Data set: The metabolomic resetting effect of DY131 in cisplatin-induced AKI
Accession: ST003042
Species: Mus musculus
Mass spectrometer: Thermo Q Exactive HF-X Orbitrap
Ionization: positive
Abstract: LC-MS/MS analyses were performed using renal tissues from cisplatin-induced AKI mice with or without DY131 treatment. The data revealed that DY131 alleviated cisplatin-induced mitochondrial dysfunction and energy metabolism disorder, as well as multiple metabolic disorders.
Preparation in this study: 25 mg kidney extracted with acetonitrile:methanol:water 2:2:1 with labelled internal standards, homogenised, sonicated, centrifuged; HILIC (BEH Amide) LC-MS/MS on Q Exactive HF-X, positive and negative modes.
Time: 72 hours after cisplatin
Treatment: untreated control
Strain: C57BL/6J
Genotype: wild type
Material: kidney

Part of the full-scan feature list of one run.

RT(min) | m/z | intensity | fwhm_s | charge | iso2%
0.10 | 322.1 | 7.5e3 | 7 | - | -
0.12 | 199.2 | 4.9e4 | 32 | 1 | -
0.13 | 140.1 | 3.1e5 | 9 | - | -
0.13 | 229.2 | 1.2e4 | 6 | - | -
0.15 | 182.1 | 1.9e4 | 7 | - | -
0.16 | 256.3 | 8.3e4 | 5 | - | -
0.16 | 76.1 | 7.2e3 | 7 | - | -
0.18 | 142.1 | 7.7e4 | 6 | - | -
0.21 | 82.1 | 8.2e3 | 10 | - | -
0.23 | 208.2 | 1.8e5 | 4 | - | -
0.24 | 169.1 | 1.7e5 | 7 | - | -
0.26 | 182.1 | 1.5e4 | 6 | - | -
0.26 | 135.1 | 1.1e4 | 18 | - | -
0.26 | 189.0 | 9.6e3 | 12 | - | -
0.26 | 71.1 | 7.0e3 | 11 | - | -
0.26 | 758.2 | 6.8e3 | 10 | - | -
0.26 | 196.1 | 6.7e3 | 19 | - | -
0.28 | 85.1 | 8.6e4 | 12 | - | -
0.28 | 160.1 | 6.7e3 | 12 | - | -
0.29 | 243.1 | 3.3e5 | 4 | 1 | -
0.29 | 208.2 | 1.8e5 | 7 | - | -
0.29 | 428.0 | 9.5e4 | 3 | - | -
0.29 | 464.1 | 4.4e4 | 3 | - | -
0.29 | 145.1 | 4.2e4 | 6 | - | -
0.29 | 265.0 | 1.7e4 | 8 | - | -
0.29 | 354.3 | 1.1e4 | 4 | - | -
0.29 | 231.0 | 1.0e4 | 12 | - | -
0.31 | 142.1 | 7.4e4 | 11 | - | -
0.31 | 187.1 | 4.8e4 | 9 | - | -
0.31 | 197.1 | 1.3e4 | 8 | - | -
0.31 | 298.2 | 5.1e3 | 12 | - | -
0.32 | 256.3 | 8.2e4 | 8 | 1 | -
0.32 | 179.1 | 3.8e4 | 11 | - | -
0.32 | 295.1 | 8.2e3 | 10 | - | -
0.34 | 113.0 | 1.0e5 | 16 | - | -
0.34 | 184.2 | 1.0e4 | 18 | - | -
0.34 | 297.1 | 8.2e3 | 11 | - | -
0.34 | 239.1 | 7.0e3 | 8 | - | -
0.35 | 140.1 | 3.1e5 | 36 | - | -
0.37 | 85.1 | 8.4e4 | 8 | - | -
0.37 | 289.3 | 3.4e4 | 27 | - | -
0.37 | 292.2 | 9.6e3 | 12 | - | -
0.39 | 429.4 | 2.8e5 | 4 | 1 | -
0.39 | 137.0 | 1.8e5 | 14 | - | -
0.39 | 491.3 | 1.2e5 | 3 | 1 | -
0.39 | 113.1 | 9.0e4 | 8 | - | -
0.39 | 447.4 | 3.3e4 | 4 | - | -
0.39 | 445.4 | 1.6e4 | 5 | - | -
0.40 | 82.1 | 8.8e3 | 6 | - | -
0.40 | 296.3 | 7.2e3 | 17 | - | -
0.40 | 264.1 | 6.6e3 | 10 | - | -
0.42 | 420.0 | 2.4e5 | 6 | 1 | -
0.42 | 235.2 | 7.0e3 | 8 | - | -
0.43 | 340.1 | 2.0e5 | 4 | - | -
0.43 | 176.1 | 1.3e5 | 5 | - | -
0.43 | 475.3 | 6.0e4 | 3 | - | -
0.43 | 107.1 | 5.6e4 | 5 | - | -
0.45 | 169.1 | 1.5e5 | 8 | - | -
0.45 | 230.1 | 6.3e4 | 5 | - | -
0.45 | 365.3 | 1.8e4 | 4 | - | -
0.46 | 110.1 | 1.6e5 | 4 | - | -
0.46 | 85.1 | 7.3e4 | 5 | - | -
0.46 | 367.3 | 4.5e4 | 5 | - | -
0.46 | 216.0 | 3.0e4 | 6 | - | -
0.46 | 252.1 | 2.7e4 | 5 | - | -
0.46 | 190.0 | 2.5e4 | 5 | - | -
0.48 | 175.1 | 9.6e4 | 4 | - | -
0.48 | 151.1 | 3.9e4 | 9 | - | -
0.51 | 872.8 | 2.3e5 | 5 | 1 | -
0.51 | 607.4 | 1.7e5 | 3 | 1 | -
0.51 | 538.2 | 1.6e5 | 3 | - | -
0.51 | 898.8 | 1.4e5 | 4 | 1 | -
0.51 | 846.7 | 1.4e5 | 4 | 1 | -
0.51 | 704.6 | 1.1e5 | 3 | - | -
0.51 | 870.7 | 1.1e5 | 3 | - | -
0.51 | 900.8 | 1.1e5 | 4 | - | -
0.51 | 777.3 | 8.5e4 | 4 | 1 | -
0.51 | 880.7 | 8.2e4 | 4 | - | -
0.51 | 623.5 | 5.8e4 | 3 | - | -
0.51 | 251.2 | 4.5e4 | 7 | - | -
0.51 | 863.7 | 4.3e4 | 4 | - | -
0.51 | 407.3 | 4.0e4 | 3 | - | -
0.51 | 223.0 | 2.7e4 | 3 | - | -
0.51 | 75.1 | 1.6e4 | 11 | - | -
0.53 | 686.6 | 3.2e5 | 4 | 1 | -
0.53 | 311.2 | 3.1e5 | 4 | - | -
0.53 | 708.6 | 3.1e5 | 4 | - | -
0.53 | 656.5 | 2.5e5 | 4 | - | -
0.53 | 576.5 | 2.5e5 | 3 | - | -
0.53 | 246.0 | 2.4e5 | 4 | - | -
0.53 | 341.3 | 2.3e5 | 5 | - | -
0.53 | 396.3 | 2.3e5 | 3 | 1 | -
0.53 | 355.1 | 2.1e5 | 3 | - | -
0.53 | 641.5 | 1.8e5 | 4 | - | -
0.53 | 874.8 | 1.6e5 | 4 | 1 | 27
0.53 | 713.5 | 1.5e5 | 4 | - | -
0.53 | 710.6 | 9.3e4 | 4 | - | -
0.53 | 575.5 | 8.5e4 | 4 | - | -
0.53 | 848.8 | 7.9e4 | 5 | - | -
0.53 | 335.1 | 7.2e4 | 4 | - | -
0.53 | 645.5 | 6.9e4 | 5 | - | -
0.53 | 391.3 | 6.9e4 | 8 | - | -
0.53 | 248.1 | 6.4e4 | 3 | 1 | -
0.53 | 601.5 | 4.7e4 | 4 | - | -
0.53 | 201.2 | 3.0e4 | 7 | - | -
0.53 | 190.1 | 2.9e4 | 3 | - | -
0.54 | 445.4 | 2.9e5 | 4 | - | -
0.54 | 383.3 | 2.0e5 | 5 | - | -
0.54 | 444.4 | 1.8e5 | 8 | - | -
0.54 | 381.3 | 1.6e5 | 5 | - | -
0.54 | 149.0 | 9.3e4 | 5 | - | -
0.54 | 599.5 | 7.8e4 | 4 | - | -
0.54 | 285.2 | 7.5e4 | 4 | - | -
0.54 | 617.5 | 7.0e4 | 4 | - | -
0.54 | 113.1 | 6.4e4 | 4 | - | -
0.54 | 753.5 | 5.3e4 | 6 | - | -
0.54 | 163.1 | 5.2e4 | 5 | - | -
0.54 | 282.0 | 3.7e4 | 4 | - | -
0.56 | 340.3 | 2.3e5 | 4 | - | -
0.56 | 626.6 | 2.0e5 | 5 | 1 | -
0.56 | 161.1 | 1.6e5 | 4 | - | -
0.56 | 243.2 | 9.3e4 | 5 | - | -
0.56 | 149.1 | 9.0e4 | 6 | - | -
0.56 | 427.3 | 7.4e4 | 6 | - | -
0.56 | 273.2 | 5.9e4 | 6 | - | -
0.57 | 354.3 | 3.1e5 | 4 | - | -
0.57 | 401.3 | 2.9e5 | 5 | - | -
0.57 | 602.6 | 2.9e5 | 4 | - | -
0.57 | 503.3 | 2.7e5 | 5 | - | -
0.57 | 620.6 | 2.7e5 | 4 | - | -
0.57 | 133.1 | 2.0e5 | 5 | - | -
0.57 | 108.1 | 2.0e5 | 7 | - | -
0.57 | 644.6 | 1.8e5 | 4 | - | -
0.57 | 177.1 | 7.5e4 | 4 | - | -
0.57 | 209.2 | 7.0e4 | 5 | - | -
0.59 | 403.1 | 3.5e5 | 3 | - | -
0.59 | 91.1 | 3.2e5 | 7 | - | -
0.59 | 373.1 | 2.3e5 | 4 | - | -
0.59 | 109.1 | 2.1e5 | 5 | - | -
0.59 | 115.1 | 1.4e5 | 5 | - | -
0.59 | 142.1 | 1.4e5 | 5 | - | -
0.59 | 188.1 | 1.3e5 | 4 | - | -
0.59 | 399.3 | 1.0e5 | 3 | - | -
0.59 | 170.1 | 1.0e5 | 5 | - | -
0.60 | 119.1 | 1.9e5 | 5 | - | -
0.60 | 165.9 | 1.6e5 | 5 | - | -
0.60 | 156.1 | 1.4e5 | 3 | - | -
0.60 | 105.1 | 1.3e5 | 7 | - | -
0.60 | 159.1 | 8.1e4 | 5 | - | -
0.60 | 233.2 | 7.9e4 | 4 | - | -
0.60 | 205.0 | 7.4e4 | 5 | - | -
0.62 | 409.4 | 3.3e5 | 3 | - | -
0.62 | 436.3 | 3.2e5 | 5 | - | -
0.62 | 211.1 | 3.1e5 | 3 | - | -
0.62 | 95.1 | 1.8e5 | 7 | - | -
0.63 | 191.1 | 2.2e5 | 7 | - | -
0.66 | 90.1 | 1.0e5 | 15 | - | -
0.68 | 77.0 | 1.1e5 | 7 | - | -
0.68 | 93.2 | 9.8e4 | 7 | - | -
0.69 | 752.6 | 2.4e5 | 8 | - | -
0.74 | 386.3 | 1.5e5 | 5 | - | -
0.74 | 274.3 | 1.2e5 | 5 | - | -
0.75 | 94.1 | 1.1e5 | 16 | - | -
0.76 | 80.0 | 4.1e4 | 4 | - | -
0.78 | 196.1 | 3.5e5 | 5 | - | -
0.78 | 339.3 | 2.2e5 | 4 | - | -
0.78 | 199.1 | 7.3e4 | 5 | - | -
0.80 | 169.1 | 3.5e5 | 5 | - | -
0.80 | 189.1 | 2.5e5 | 5 | - | -
0.80 | 95.0 | 1.2e5 | 10 | - | -
0.81 | 148.0 | 2.3e5 | 12 | - | -
0.81 | 698.6 | 1.1e5 | 6 | - | -
0.83 | 99.1 | 1.7e5 | 35 | - | -
0.83 | 88.1 | 1.3e5 | 12 | - | -
0.83 | 85.1 | 1.2e5 | 16 | - | -
0.83 | 199.1 | 1.2e5 | 4 | - | -
0.83 | 207.2 | 1.0e5 | 9 | - | -
0.84 | 212.2 | 1.4e5 | 7 | - | -
0.84 | 113.1 | 7.3e4 | 15 | - | -
0.86 | 116.1 | 2.8e5 | 5 | - | -
0.86 | 233.1 | 2.5e5 | 5 | - | -
0.86 | 141.1 | 1.1e5 | 8 | - | -
0.87 | 158.1 | 1.7e5 | 9 | - | -
0.87 | 81.0 | 1.4e5 | 5 | - | -
0.87 | 253.1 | 1.3e5 | 5 | - | -
0.87 | 118.1 | 6.0e4 | 7 | - | -
0.89 | 813.6 | 2.9e5 | 6 | - | -
0.89 | 74.1 | 2.6e5 | 96 | - | -
0.90 | 738.5 | 2.1e5 | 9 | - | -
0.90 | 194.2 | 9.1e4 | 16 | - | -
0.90 | 168.1 | 6.1e4 | 5 | - | -
0.92 | 100.1 | 2.6e5 | 7 | - | -
0.92 | 356.4 | 1.6e5 | 4 | - | -
0.93 | 208.2 | 2.4e5 | 11 | 1 | -
0.93 | 112.1 | 1.9e5 | 17 | - | -
0.93 | 627.5 | 1.9e5 | 11 | - | -
0.93 | 81.0 | 1.7e5 | 5 | - | -
0.93 | 167.2 | 1.3e5 | 16 | - | -
0.93 | 304.3 | 1.2e5 | 8 | - | -
0.93 | 181.1 | 7.5e4 | 15 | - | -
